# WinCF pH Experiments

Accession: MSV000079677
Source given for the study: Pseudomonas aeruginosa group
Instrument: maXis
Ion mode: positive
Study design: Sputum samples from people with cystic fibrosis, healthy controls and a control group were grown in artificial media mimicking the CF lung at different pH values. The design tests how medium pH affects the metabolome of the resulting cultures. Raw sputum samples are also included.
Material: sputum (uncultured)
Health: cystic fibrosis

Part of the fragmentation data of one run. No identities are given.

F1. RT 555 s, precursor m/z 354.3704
354.3715 [75%] 352.2662 [11%] 338.3451 [19%] 311.1873 [11%]
306.3114 [13%] 300.2772 [13%] 285.3003 [33%] 284.3382 [10%]
284.2896 [100%] 267.2847 [13%] 266.2882 [13%] 265.2708 [15%]
264.2665 [35%] 263.7803 [11%] 256.2577 [13%] 251.2422 [11%]
230.1443 [12%] 214.2125 [17%] 207.2214 [11%] 198.2388 [16%]
186.1862 [10%] 184.0697 [42%] 172.0886 [13%] 166.0614 [13%]
130.1289 [18%] 128.1075 [15%] 125.0005 [23%] 116.1094 [16%]
110.0937 [12%] 107.0842 [12%] 102.0900 [22%] 100.0736 [35%]
98.9829 [12%] 96.9722 [13%] 95.0653 [11%] 94.0699 [19%]

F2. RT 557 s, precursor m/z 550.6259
550.6239 [100%] 534.5565 [10%] 517.4611 [9%] 510.5435 [11%]
508.2465 [8%] 506.5718 [11%] 506.2185 [11%] 503.4048 [14%]
492.5511 [10%] 487.3412 [12%] 480.5090 [9%] 465.5229 [10%]
401.2525 [13%] 395.4325 [8%] 377.3970 [10%] 355.0924 [17%]
347.3477 [13%] 307.0843 [11%] 302.3030 [8%] 298.2798 [13%]
296.3261 [11%] 284.3268 [13%] 284.2917 [12%] 284.2565 [11%]
279.1952 [12%] 256.2609 [15%] 254.2758 [10%] 249.1545 [9%]
248.1452 [18%] 240.2525 [12%] 171.1382 [14%] 140.1465 [12%]
132.1069 [9%] 113.0584 [14%] 111.0825 [20%] 108.9704 [14%]

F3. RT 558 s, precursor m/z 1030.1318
849.6734 [5%] 809.5757 [9%] 782.5601 [6%] 768.5749 [6%]
767.5531 [6%] 735.5994 [8%] 726.5808 [5%] 725.4989 [7%]
683.5636 [5%] 546.4230 [7%] 524.5884 [6%] 523.9285 [6%]
521.5102 [7%] 520.5018 [14%] 498.5591 [6%] 497.5425 [9%]
496.5636 [8%] 495.6695 [5%] 495.5676 [49%] 494.8865 [7%]
494.5659 [100%] 493.5475 [6%] 493.0134 [7%] 490.2587 [5%]
482.5256 [8%] 479.7743 [6%] 403.7524 [6%] 372.1516 [5%]
367.1490 [10%] 359.1489 [6%] 265.2737 [8%] 184.0738 [6%]
167.0926 [6%] 166.0972 [5%] 118.0844 [11%] 116.0815 [5%]

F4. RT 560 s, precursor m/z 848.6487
848.6477 [6%] 846.6395 [5%] 844.6396 [4%] 832.7351 [3%]
794.6064 [3%] 790.6019 [3%] 786.5400 [3%] 785.5498 [4%]
783.5765 [5%] 731.4807 [3%] 666.3000 [4%] 635.4088 [3%]
563.5898 [4%] 511.5619 [6%] 495.5690 [10%] 494.6619 [3%]
494.5597 [22%] 482.5298 [3%] 480.5157 [3%] 471.7617 [3%]
426.4785 [3%] 370.2404 [3%] 368.3877 [3%] 349.8932 [3%]
337.2669 [3%] 331.7265 [4%] 327.3387 [3%] 315.2641 [3%]
237.0340 [3%] 219.1689 [3%] 186.0737 [7%] 185.0749 [11%]
184.0718 [100%] 168.1812 [4%] 146.9817 [4%] 104.1060 [3%]

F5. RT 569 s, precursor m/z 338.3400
338.3377 [100%] 336.1977 [6%] 320.3238 [7%] 297.1470 [12%]
296.3184 [9%] 296.1508 [8%] 284.2891 [13%] 282.1682 [5%]
254.1294 [9%] 224.0242 [7%] 183.1200 [7%] 170.1898 [13%]
151.1307 [6%] 149.0680 [6%] 143.1196 [6%] 139.1618 [8%]
139.0751 [10%] 131.0713 [8%] 128.1251 [11%] 121.9312 [8%]
116.1048 [9%]

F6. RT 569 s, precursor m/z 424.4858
424.4832 [100%] 408.4583 [12%] 405.3789 [5%] 380.4216 [10%]
370.9286 [17%] 364.3617 [8%] 305.9071 [9%] 298.2720 [7%]
270.3150 [22%] 264.1283 [8%] 259.2824 [12%] 258.2794 [26%]
257.0945 [11%] 254.2850 [17%] 253.9869 [15%] 253.2809 [10%]
230.2462 [11%] 228.2568 [10%] 226.2432 [15%] 213.1194 [8%]
200.2246 [7%] 193.1966 [12%] 186.2237 [13%] 123.1171 [15%]
113.0961 [12%]

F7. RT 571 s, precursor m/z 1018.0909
884.6172 [15%] 812.9946 [10%] 811.6405 [11%] 786.6414 [16%]
783.5947 [10%] 741.5681 [10%] 734.5585 [12%] 726.6443 [12%]
666.4792 [10%] 540.6256 [11%] 538.5933 [20%] 537.5737 [21%]
536.5753 [48%] 510.5514 [12%] 506.4097 [13%] 495.5616 [13%]
494.5594 [27%] 487.4367 [11%] 484.5356 [13%] 484.0108 [12%]
483.5299 [58%] 482.5775 [15%] 482.5234 [100%] 482.3461 [10%]
481.5519 [13%] 481.5124 [45%] 480.5134 [60%] 479.4211 [10%]
477.2779 [13%] 419.4631 [14%] 383.8102 [10%] 255.2431 [11%]
246.0761 [14%] 104.1080 [12%] 101.0721 [14%] 98.0732 [14%]

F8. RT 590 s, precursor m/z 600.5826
600.5816 [100%] 597.6340 [15%] 597.5173 [8%] 597.3376 [8%]
578.3831 [11%] 558.5598 [42%] 556.3766 [10%] 538.5853 [12%]
537.5783 [9%] 536.3243 [9%] 526.3495 [8%] 493.5496 [10%]
475.1982 [10%] 438.5263 [8%] 408.3404 [11%] 379.1997 [11%]
371.3291 [12%] 357.2655 [14%] 348.2867 [8%] 337.2721 [10%]
323.0888 [8%] 319.3124 [15%] 317.7304 [9%] 311.2899 [16%]
306.3089 [11%] 306.2741 [24%] 296.3202 [10%] 285.2300 [15%]
282.2768 [9%] 275.0795 [8%] 255.2286 [11%] 254.2514 [13%]
196.2267 [12%] 171.9510 [12%] 124.0902 [13%] 118.0822 [10%]

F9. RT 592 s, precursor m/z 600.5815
600.5808 [100%] 598.6004 [9%] 598.5128 [9%] 597.3171 [13%]
559.5608 [25%] 537.5854 [13%] 500.5418 [12%] 500.2084 [12%]
496.4145 [9%] 488.8217 [13%] 486.7496 [12%] 482.5292 [12%]
464.5291 [11%] 407.3562 [9%] 406.3447 [10%] 337.3555 [10%]
321.3257 [11%] 319.3155 [16%] 311.2929 [17%] 307.2728 [10%]
306.2771 [9%] 295.3344 [10%] 295.3102 [21%] 283.2639 [11%]
282.2839 [10%] 258.2827 [9%] 207.0586 [8%] 202.0381 [13%]
195.1336 [11%] 175.0954 [11%] 150.0995 [10%] 127.1107 [11%]
124.0856 [17%] 121.0969 [9%] 113.1346 [11%] 113.0944 [11%]

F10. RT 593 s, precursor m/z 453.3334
453.3290 [7%] 451.3336 [7%] 450.5013 [9%] 437.4556 [7%]
420.4536 [8%] 393.4150 [9%] 393.3716 [7%] 393.2100 [8%]
369.3998 [6%] 351.1738 [11%] 345.3166 [6%] 310.3251 [10%]
301.1324 [7%] 286.3043 [11%] 283.3120 [9%] 266.2816 [9%]
260.1287 [10%] 258.2822 [9%] 255.2880 [8%] 249.1073 [6%]
242.2809 [8%] 230.2498 [11%] 228.0622 [9%] 224.1944 [6%]
207.0839 [9%] 206.0612 [9%] 205.0500 [13%] 188.0296 [10%]
187.0660 [9%] 187.0360 [100%] 179.1717 [9%] 175.1740 [7%]
149.1339 [6%] 121.0989 [9%] 109.0637 [8%] 103.8568 [10%]

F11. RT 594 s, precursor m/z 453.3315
451.5110 [6%] 451.3417 [4%] 450.5148 [5%] 432.2531 [6%]
420.3799 [5%] 408.4530 [5%] 401.3793 [4%] 377.3849 [5%]
367.0955 [5%] 360.2194 [5%] 350.3879 [5%] 340.2524 [7%]
322.2983 [6%] 317.1765 [6%] 308.3740 [5%] 284.2929 [4%]
281.0945 [6%] 271.1495 [5%] 266.2911 [5%] 254.2808 [6%]
249.2200 [5%] 237.2147 [7%] 237.0524 [6%] 236.2879 [8%]
228.2392 [5%] 219.2101 [5%] 205.0443 [7%] 195.1247 [6%]
193.1969 [5%] 188.0376 [23%] 187.9041 [7%] 187.0347 [100%]
186.0368 [4%] 172.1692 [6%] 155.1403 [4%] 151.1480 [6%]

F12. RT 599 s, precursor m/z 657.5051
657.5094 [51%] 655.5565 [8%] 655.4893 [8%] 655.3605 [9%]
654.4703 [8%] 549.2986 [9%] 539.5727 [12%] 537.5245 [9%]
493.5390 [8%] 459.3119 [8%] 459.2821 [10%] 377.2705 [9%]
355.2945 [12%] 338.2939 [11%] 337.2681 [11%] 321.2379 [17%]
308.2556 [9%] 295.2218 [10%] 293.2101 [8%] 286.9235 [10%]
281.1448 [15%] 263.2381 [9%] 247.0535 [9%] 231.1012 [10%]
231.0800 [12%] 227.1776 [9%] 183.1635 [10%] 181.1059 [11%]
162.0692 [8%] 150.1430 [11%] 141.1648 [11%] 135.1213 [9%]
125.0869 [13%] 125.0717 [12%] 124.0875 [100%] 123.1020 [7%]

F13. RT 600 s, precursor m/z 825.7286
825.7248 [12%] 822.6403 [9%] 822.5426 [5%] 710.2420 [5%]
708.5267 [4%] 616.6013 [5%] 537.5905 [8%] 536.5746 [17%]
506.5081 [4%] 494.5557 [6%] 488.2416 [5%] 483.5287 [5%]
438.4879 [4%] 419.3097 [4%] 361.2887 [5%] 327.1633 [5%]
293.2480 [4%] 293.1765 [4%] 291.2262 [4%] 287.1311 [4%]
282.2361 [5%] 263.2417 [4%] 245.2214 [5%] 245.1547 [4%]
222.0095 [4%] 185.0752 [15%] 184.0733 [100%] 164.0074 [8%]
146.9815 [4%] 144.1111 [4%] 143.9680 [4%] 133.0408 [4%]
130.0520 [4%] 125.0011 [4%] 109.1054 [6%] 104.9537 [5%]

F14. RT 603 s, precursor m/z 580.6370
578.7498 [12%] 578.6587 [24%] 578.5490 [12%] 538.2336 [24%]
537.5712 [25%] 537.2322 [15%] 536.6728 [9%] 536.5753 [27%]
510.5573 [9%] 498.2804 [9%] 494.5578 [9%] 493.5569 [21%]
492.5514 [32%] 464.5116 [15%] 310.3388 [9%] 285.2978 [11%]
284.2928 [18%] 283.3177 [22%] 282.3144 [100%] 282.2694 [10%]
272.2968 [10%] 266.2820 [11%] 256.2552 [25%] 255.2849 [18%]
254.2819 [86%] 240.2729 [17%] 199.1720 [10%] 156.1798 [9%]
135.1006 [9%] 127.1464 [10%] 127.1106 [9%] 122.1051 [11%]
119.0516 [9%] 112.1220 [9%] 110.1022 [12%] 76.0545 [9%]

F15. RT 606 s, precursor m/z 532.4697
532.4659 [100%] 530.4589 [15%] 530.3558 [14%] 529.6053 [11%]
529.5431 [15%] 529.4819 [14%] 528.9423 [15%] 526.7958 [13%]
516.5438 [13%] 504.5391 [15%] 494.5342 [12%] 487.3946 [13%]
485.5051 [14%] 485.4295 [12%] 482.7671 [16%] 457.3894 [11%]
453.8084 [15%] 432.3082 [12%] 409.3124 [11%] 350.3704 [14%]
349.3257 [13%] 340.3488 [11%] 339.3484 [12%] 336.3706 [11%]
294.3385 [13%] 291.2230 [11%] 284.2926 [40%] 268.3036 [14%]
263.1290 [15%] 256.2562 [23%] 235.2448 [12%] 223.0623 [17%]
183.1746 [14%] 156.1327 [12%] 151.1509 [11%] 124.0878 [13%]

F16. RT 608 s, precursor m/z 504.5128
504.5152 [100%] 502.5111 [29%] 502.4362 [34%] 502.3671 [19%]
502.2780 [19%] 501.3562 [20%] 477.2798 [18%] 459.3811 [21%]
366.1756 [25%] 352.3608 [51%] 348.3752 [19%] 334.3394 [19%]
330.2702 [25%] 328.2287 [20%] 310.2838 [25%] 301.3435 [34%]
285.1558 [19%] 280.2695 [19%] 279.0429 [21%] 270.3080 [20%]
263.0517 [19%] 233.2218 [25%] 203.1756 [24%] 199.1778 [23%]
184.2058 [26%] 177.1795 [21%] 166.0970 [20%] 165.1639 [30%]
165.0898 [19%] 159.1174 [21%] 148.9207 [21%] 146.0746 [25%]
134.0723 [18%] 133.0660 [24%] 124.0591 [24%] 123.1186 [33%]

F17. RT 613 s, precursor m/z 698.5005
638.4579 [20%] 561.5220 [14%] 556.3628 [10%] 537.5175 [10%]
534.4985 [12%] 533.5201 [13%] 494.5823 [12%] 413.3286 [24%]
339.3332 [14%] 339.2911 [100%] 311.2585 [11%] 305.2350 [12%]
293.3100 [10%] 293.2794 [11%] 289.2222 [13%] 287.3086 [10%]
279.2676 [10%] 267.2747 [13%] 266.2211 [10%] 264.3110 [10%]
256.2713 [12%] 188.9883 [13%] 184.0743 [22%] 166.0979 [40%]
166.0800 [10%] 165.0824 [13%] 163.1471 [11%] 151.1097 [10%]
133.0801 [13%] 133.0640 [11%] 129.0559 [10%] 124.0855 [12%]
121.0884 [10%] 120.0961 [12%] 119.0851 [82%] 84.0498 [10%]

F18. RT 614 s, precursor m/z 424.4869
424.4857 [100%] 405.3604 [7%] 404.3245 [5%] 378.0616 [5%]
368.4152 [6%] 338.3454 [4%] 336.3046 [5%] 321.7104 [5%]
314.8696 [4%] 310.3481 [6%] 298.3183 [5%] 296.3229 [4%]
266.2787 [5%] 254.2730 [5%] 252.1947 [4%] 228.2666 [5%]
226.2171 [5%] 225.2524 [5%] 221.0095 [5%] 204.1824 [5%]
200.2028 [9%] 199.9160 [5%] 198.2193 [4%] 195.1140 [6%]
186.2173 [4%] 183.1180 [8%] 174.1759 [5%] 151.9289 [6%]
135.1260 [4%] 132.1024 [6%] 131.1628 [7%] 128.1435 [7%]
123.1264 [7%] 113.1387 [6%] 100.0756 [8%] 95.0887 [4%]

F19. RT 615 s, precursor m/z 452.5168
452.5154 [100%] 450.4976 [11%] 450.3622 [9%] 437.4353 [7%]
435.4088 [8%] 410.4468 [9%] 408.4484 [8%] 395.1639 [7%]
365.7493 [8%] 362.2640 [7%] 361.2243 [7%] 350.3717 [12%]
347.2960 [8%] 346.0266 [10%] 284.3337 [12%] 284.2901 [7%]
266.2827 [8%] 263.0643 [7%] 243.2846 [7%] 228.2636 [7%]
228.2306 [7%] 226.2470 [9%] 221.1040 [10%] 200.2028 [12%]
187.0293 [8%] 185.1111 [10%] 178.0907 [9%] 173.1255 [8%]
168.1042 [7%] 155.1604 [14%] 123.0756 [9%] 121.1055 [9%]
111.0783 [8%] 107.0863 [7%] 103.8691 [10%] 101.0943 [8%]

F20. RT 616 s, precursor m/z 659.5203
659.5192 [100%] 656.6994 [15%] 656.6241 [17%] 572.4587 [22%]
571.4509 [17%] 558.5601 [13%] 510.5953 [13%] 503.3955 [15%]
494.5949 [15%] 494.4667 [14%] 483.5437 [14%] 454.3665 [16%]
438.5118 [18%] 419.2561 [14%] 403.2814 [13%] 393.2533 [14%]
379.2022 [13%] 376.3548 [15%] 375.3528 [13%] 356.2955 [14%]
346.3146 [13%] 334.3095 [14%] 323.1448 [13%] 310.3145 [14%]
280.1923 [14%] 279.1186 [13%] 259.0846 [17%] 258.2821 [15%]
241.2362 [15%] 225.0732 [32%] 163.0931 [16%] 138.0996 [13%]
133.0869 [15%] 125.1393 [19%] 124.0866 [31%] 109.1011 [18%]

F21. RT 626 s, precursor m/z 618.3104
616.6115 [5%] 616.5444 [4%] 615.5184 [5%] 579.2725 [6%]
562.2431 [4%] 531.3754 [4%] 527.4741 [5%] 524.2299 [12%]
523.2214 [41%] 522.2233 [24%] 521.2997 [7%] 521.2256 [100%]
506.5352 [5%] 438.4999 [8%] 355.9538 [4%] 351.2479 [5%]
335.0675 [19%] 334.0739 [13%] 333.0644 [59%] 318.2819 [5%]
318.0053 [5%] 317.0482 [14%] 315.0522 [15%] 314.2696 [4%]
308.2963 [5%] 302.1884 [4%] 285.2623 [4%] 281.1311 [6%]
264.2694 [9%] 211.1308 [5%] 209.1857 [5%] 166.1022 [5%]
163.1463 [5%] 156.0974 [4%] 133.0829 [4%] 125.0858 [5%]

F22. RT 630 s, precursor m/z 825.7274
825.7283 [40%] 822.5670 [8%] 726.6229 [8%] 699.4531 [9%]
688.6237 [8%] 678.5776 [10%] 562.5328 [7%] 552.5123 [7%]
550.4164 [7%] 548.4734 [8%] 496.5475 [11%] 492.5319 [7%]
454.3319 [7%] 435.3496 [7%] 422.2360 [9%] 362.2668 [8%]
361.2673 [7%] 360.3172 [9%] 281.2343 [8%] 263.2352 [8%]
253.3001 [7%] 227.1981 [9%] 209.1051 [10%] 196.1727 [7%]
186.0763 [18%] 185.1540 [7%] 185.0731 [14%] 184.1437 [11%]
184.0734 [100%] 183.9496 [12%] 181.1591 [7%] 181.0815 [8%]
176.0614 [7%] 164.1761 [6%] 157.9879 [11%] 83.9054 [9%]

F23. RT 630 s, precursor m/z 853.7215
853.7177 [58%] 851.7001 [78%] 851.5973 [13%] 851.4349 [16%]
850.6664 [24%] 849.6443 [15%] 795.5906 [15%] 782.5823 [14%]
615.6077 [16%] 601.4982 [19%] 599.4886 [20%] 598.5399 [19%]
597.5094 [14%] 587.4890 [13%] 578.5254 [18%] 577.5187 [31%]
576.5601 [17%] 562.5470 [14%] 553.5267 [16%] 551.4907 [29%]
550.4885 [28%] 549.4841 [18%] 528.3141 [20%] 518.4778 [17%]
507.3808 [13%] 460.2318 [13%] 341.3052 [17%] 337.2667 [16%]
328.7643 [15%] 311.3023 [18%] 259.1994 [15%] 239.2301 [15%]
184.0979 [13%] 184.0708 [100%] 118.0837 [16%] 67.9826 [16%]

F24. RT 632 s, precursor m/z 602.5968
602.5981 [100%] 600.6921 [7%] 600.6531 [11%] 600.5870 [15%]
600.5783 [9%] 600.5599 [10%] 599.5672 [8%] 599.4650 [8%]
599.0514 [9%] 598.7401 [7%] 596.9175 [8%] 589.4667 [12%]
559.4921 [8%] 547.4225 [9%] 544.3249 [10%] 535.4138 [12%]
535.1627 [10%] 529.4896 [11%] 506.4237 [9%] 504.2654 [11%]
475.3177 [10%] 441.3597 [9%] 347.3437 [10%] 322.3270 [10%]
321.3267 [8%] 308.2864 [10%] 296.3053 [9%] 295.3115 [13%]
294.2321 [8%] 283.2851 [13%] 282.3157 [12%] 266.2523 [12%]
237.1658 [14%] 197.1068 [8%] 173.1331 [8%] 124.0897 [10%]

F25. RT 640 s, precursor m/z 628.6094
628.6101 [100%] 581.2567 [6%] 570.5856 [6%] 562.4056 [5%]
554.5561 [5%] 543.4666 [6%] 541.3510 [7%] 537.5605 [5%]
522.5821 [5%] 507.4211 [6%] 495.5306 [5%] 495.5220 [7%]
493.5603 [9%] 421.2481 [5%] 390.1959 [6%] 377.2186 [7%]
356.0887 [7%] 354.3728 [5%] 352.2991 [5%] 343.0076 [6%]
322.3337 [8%] 321.3241 [19%] 320.3098 [6%] 320.0360 [6%]
308.2920 [14%] 295.1394 [5%] 288.2310 [6%] 270.2630 [6%]
269.3031 [7%] 263.1506 [5%] 166.0995 [5%] 136.0863 [5%]
133.0862 [6%] 109.1030 [5%] 103.0540 [8%] 97.0973 [6%]

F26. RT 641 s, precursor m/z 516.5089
516.5121 [20%] 514.5311 [100%] 514.4810 [13%] 513.5659 [12%]
513.5146 [11%] 512.5649 [13%] 507.8684 [8%] 498.5048 [29%]
478.3897 [10%] 473.3035 [9%] 469.3376 [12%] 457.4637 [14%]
456.1806 [10%] 447.4473 [11%] 380.3595 [10%] 343.0661 [11%]
342.3228 [9%] 319.2112 [14%] 313.1530 [9%] 287.3033 [10%]
282.2984 [8%] 277.1719 [9%] 270.3117 [11%] 270.2692 [10%]
268.2925 [10%] 242.1534 [13%] 239.1715 [8%] 235.1766 [14%]
228.1967 [10%] 176.0612 [13%] 126.0768 [17%] 125.0900 [12%]
123.1171 [10%] 107.0489 [10%]

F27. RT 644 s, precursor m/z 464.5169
464.5189 [100%] 462.5195 [12%] 462.3779 [7%] 461.4812 [7%]
447.4495 [9%] 446.4745 [6%] 430.2195 [6%] 429.3705 [9%]
419.2422 [6%] 386.1791 [7%] 372.1795 [6%] 371.2788 [6%]
371.2022 [6%] 326.3731 [6%] 312.3391 [9%] 309.3427 [9%]
296.3178 [8%] 278.2930 [7%] 270.3261 [7%] 270.2836 [11%]
256.2599 [7%] 254.2828 [9%] 251.1292 [7%] 243.2880 [7%]
242.2850 [18%] 242.2474 [8%] 214.1722 [10%] 209.1749 [8%]
184.9843 [6%] 181.1224 [8%] 155.1358 [8%] 154.0928 [6%]
139.0898 [6%] 135.0038 [7%] 130.0974 [9%] 118.0907 [10%]

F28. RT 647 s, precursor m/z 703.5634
589.5828 [5%] 563.6234 [5%] 563.5433 [5%] 562.5502 [5%]
560.4942 [5%] 522.5949 [6%] 483.5438 [6%] 482.5268 [6%]
438.5044 [5%] 364.2582 [11%] 340.2914 [20%] 339.2871 [89%]
339.1023 [5%] 333.2092 [5%] 313.2718 [14%] 308.2905 [4%]
281.2499 [6%] 279.2643 [7%] 266.2816 [6%] 261.2584 [4%]
253.2214 [4%] 237.1138 [5%] 221.1422 [5%] 207.1268 [7%]
199.1297 [5%] 185.0777 [11%] 184.0726 [100%] 165.1277 [4%]
155.1404 [5%] 147.0850 [4%] 125.1015 [5%] 124.9970 [8%]
124.0882 [6%] 109.1016 [8%] 93.0719 [5%] 88.9853 [5%]

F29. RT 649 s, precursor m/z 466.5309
466.5311 [100%] 464.5126 [66%] 464.2971 [9%] 463.5002 [9%]
450.5098 [9%] 449.2660 [7%] 446.4308 [7%] 426.4699 [9%]
424.4455 [20%] 423.4663 [8%] 421.3582 [8%] 420.0617 [8%]
405.3312 [8%] 372.2278 [6%] 349.1720 [8%] 283.3249 [6%]
270.3118 [7%] 255.2844 [7%] 254.2809 [12%] 243.2467 [6%]
242.2771 [16%] 230.2524 [9%] 228.2330 [9%] 226.2540 [13%]
225.2011 [6%] 218.1106 [10%] 213.7817 [8%] 210.2219 [7%]
205.0093 [8%] 171.1404 [10%] 166.0995 [7%] 162.1272 [8%]
151.1430 [7%] 127.1416 [8%] 124.0829 [8%] 115.0749 [7%]

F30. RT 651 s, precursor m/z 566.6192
564.4734 [10%] 563.5851 [9%] 548.5764 [8%] 521.6324 [7%]
521.5792 [9%] 520.5807 [49%] 511.5622 [9%] 510.5566 [14%]
507.5310 [7%] 494.5277 [7%] 478.5253 [12%] 324.3603 [8%]
311.2637 [8%] 301.3008 [7%] 286.3062 [11%] 285.2962 [16%]
284.2910 [65%] 284.2242 [7%] 283.3189 [16%] 282.3132 [100%]
282.2719 [9%] 281.2709 [7%] 280.2983 [8%] 270.2779 [11%]
268.2939 [11%] 264.2617 [11%] 254.2837 [35%] 254.1835 [11%]
226.2544 [19%] 207.0988 [9%] 182.9964 [8%] 172.1169 [7%]
166.1559 [7%] 165.0891 [7%] 149.0242 [9%] 94.0832 [7%]

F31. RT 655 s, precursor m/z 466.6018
464.8203 [52%] 433.3602 [38%] 425.5163 [61%] 424.5136 [100%]
422.5121 [43%] 406.7744 [41%] 397.9659 [69%] 392.0002 [57%]
376.3261 [83%] 363.3627 [64%] 343.2655 [43%] 337.1715 [38%]
330.1489 [37%] 318.3616 [47%] 310.3819 [50%] 296.3667 [44%]
286.3503 [41%] 284.3557 [62%] 283.9334 [59%] 254.3190 [76%]
242.2767 [40%] 240.3032 [57%] 228.2614 [67%] 226.2856 [40%]
216.1632 [48%] 215.0424 [46%] 200.2322 [52%] 186.1352 [38%]
185.0114 [54%] 183.1989 [48%] 154.0907 [42%] 152.1156 [68%]
149.1586 [43%] 135.0190 [43%] 100.1402 [69%]

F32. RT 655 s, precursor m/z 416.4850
416.4869 [100%] 414.4377 [5%] 396.4841 [6%] 378.2490 [6%]
371.2874 [4%] 369.3173 [4%] 369.2829 [4%] 355.2313 [4%]
326.3923 [5%] 324.2481 [4%] 313.2428 [9%] 303.2888 [8%]
297.8367 [3%] 297.2092 [4%] 283.0398 [5%] 263.1999 [6%]
230.1484 [3%] 218.2199 [8%] 217.7855 [4%] 209.1223 [6%]
201.1562 [6%] 198.1535 [7%] 167.0919 [7%] 159.1332 [5%]
159.1081 [8%] 149.0445 [7%] 144.0560 [5%] 95.1008 [9%]

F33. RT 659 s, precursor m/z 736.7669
670.8340 [7%] 665.6777 [8%] 664.6604 [6%] 663.6581 [20%]
639.7412 [10%] 624.8541 [7%] 613.6684 [7%] 609.5926 [8%]
608.5825 [10%] 607.5784 [18%] 593.7543 [8%] 592.7708 [6%]
551.5109 [15%] 551.4766 [8%] 537.7357 [7%] 522.7570 [6%]
492.6884 [7%] 400.3684 [7%] 369.3795 [8%] 327.2813 [6%]
283.3556 [9%] 276.2160 [7%] 269.3300 [6%] 255.3067 [7%]
241.2856 [8%] 219.1864 [8%] 195.1987 [7%] 186.1375 [6%]
185.1312 [11%] 184.1297 [100%] 151.9386 [7%] 148.0382 [6%]
144.0215 [10%] 121.0048 [8%] 99.0182 [7%] 79.9545 [8%]

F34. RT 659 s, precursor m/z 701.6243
701.6223 [77%] 686.6833 [9%] 686.6284 [15%] 685.6445 [60%]
683.2749 [10%] 641.6082 [13%] 633.7013 [12%] 607.5767 [10%]
586.7261 [11%] 577.6504 [10%] 562.6641 [17%] 561.7065 [13%]
365.3708 [9%] 364.3751 [28%] 355.1900 [14%] 340.3946 [26%]
339.3918 [94%] 313.1269 [12%] 263.1673 [13%] 204.1739 [9%]
185.1343 [29%] 184.1291 [100%] 180.1008 [12%] 167.1903 [10%]
166.1476 [13%] 163.0443 [12%] 162.0937 [9%] 155.0587 [15%]
149.1773 [10%] 137.1764 [10%] 125.1310 [13%] 125.0443 [13%]
124.1212 [9%] 111.1480 [10%] 108.1235 [9%] 107.1191 [16%]

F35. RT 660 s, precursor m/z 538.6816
536.7729 [100%] 521.7446 [19%] 520.7336 [35%] 520.6647 [30%]
503.6631 [20%] 496.1523 [13%] 492.6968 [19%] 280.3439 [20%]
267.2885 [14%] 264.3049 [22%] 256.1985 [13%] 248.9695 [16%]
247.3124 [21%] 233.1098 [14%] 213.7830 [13%] 211.2698 [22%]
166.0067 [13%] 124.1584 [15%] 124.0588 [14%] 121.1350 [18%]
112.8855 [15%] 109.1320 [19%] 95.1260 [15%] 94.0868 [15%]

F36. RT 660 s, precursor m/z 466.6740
466.6736 [100%] 458.5015 [3%] 457.4889 [3%] 452.7345 [5%]
438.1791 [3%] 437.7630 [3%] 432.9636 [2%] 419.2938 [3%]
394.1380 [2%] 390.1342 [3%] 366.4457 [4%] 354.7317 [4%]
351.3138 [2%] 242.9242 [2%] 179.1622 [3%] 163.1655 [5%]
155.1157 [5%] 138.1088 [5%] 130.1616 [7%] 123.1239 [4%]
97.1288 [4%]

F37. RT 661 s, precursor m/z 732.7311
729.6934 [10%] 693.2184 [8%] 692.9725 [7%] 690.6528 [9%]
689.6559 [17%] 688.7451 [8%] 688.6507 [72%] 688.5573 [9%]
687.6527 [46%] 686.6577 [22%] 663.6628 [17%] 607.5727 [14%]
592.7540 [12%] 591.7423 [11%] 586.8395 [8%] 551.5381 [13%]
551.4922 [17%] 495.4094 [9%] 464.4420 [10%] 427.4751 [11%]
392.4151 [7%] 390.3887 [9%] 340.3926 [19%] 339.3929 [23%]
337.3694 [18%] 289.3595 [9%] 280.2408 [8%] 247.3128 [8%]
184.1288 [100%] 183.9409 [13%] 182.1791 [9%] 135.1622 [10%]
125.0350 [8%] 95.1174 [11%] 77.9125 [10%] 64.0208 [9%]

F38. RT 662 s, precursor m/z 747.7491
744.7433 [7%] 703.6852 [11%] 687.6452 [10%] 686.6376 [16%]
685.6464 [13%] 667.4841 [9%] 664.6438 [13%] 663.6528 [12%]
649.6179 [8%] 609.5848 [13%] 608.5813 [11%] 607.8102 [9%]
607.5756 [36%] 606.7327 [14%] 605.8317 [8%] 605.7288 [34%]
604.6871 [8%] 603.1546 [8%] 583.6946 [7%] 552.4843 [9%]
551.4957 [12%] 464.4790 [7%] 394.8925 [7%] 367.4323 [8%]
361.3809 [15%] 343.4219 [8%] 337.4137 [7%] 241.2856 [8%]
205.1745 [7%] 185.1327 [10%] 184.1287 [100%] 173.1884 [8%]
169.0897 [8%] 164.0623 [19%] 131.1274 [9%] 125.0373 [7%]

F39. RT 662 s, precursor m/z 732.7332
730.8438 [8%] 729.6779 [11%] 728.2555 [9%] 689.6726 [10%]
688.7561 [9%] 688.6512 [31%] 687.8589 [10%] 687.7964 [8%]
687.6536 [56%] 686.6443 [22%] 664.6548 [8%] 663.6481 [25%]
661.7592 [10%] 640.5493 [8%] 607.5785 [14%] 575.5435 [8%]
551.4845 [21%] 551.2708 [14%] 533.4553 [11%] 393.4203 [11%]
392.4036 [8%] 364.3691 [9%] 340.3887 [22%] 339.3896 [11%]
337.3683 [21%] 297.3684 [11%] 289.3598 [10%] 257.3137 [9%]
218.1685 [7%] 205.1090 [8%] 185.1275 [11%] 184.1288 [100%]
182.8695 [8%] 159.2006 [9%] 159.1454 [12%] 104.1399 [11%]

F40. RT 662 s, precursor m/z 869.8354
685.6376 [4%] 569.8106 [2%] 311.3871 [2%] 211.2097 [2%]
211.1664 [3%] 210.2112 [2%] 210.1696 [7%] 210.0700 [2%]
209.2532 [2%] 209.2052 [6%] 209.1677 [44%] 208.1697 [49%]
207.1861 [100%] 206.1869 [4%] 205.2314 [3%] 205.1964 [2%]
205.1691 [3%] 204.1884 [6%] 204.1836 [3%] 202.1699 [2%]
202.1501 [3%] 191.1722 [2%] 166.1451 [8%] 165.1632 [10%]
150.1097 [19%] 149.1132 [3%] 125.0484 [2%] 124.1250 [5%]
120.1226 [3%] 87.9409 [2%] 66.0407 [2%]
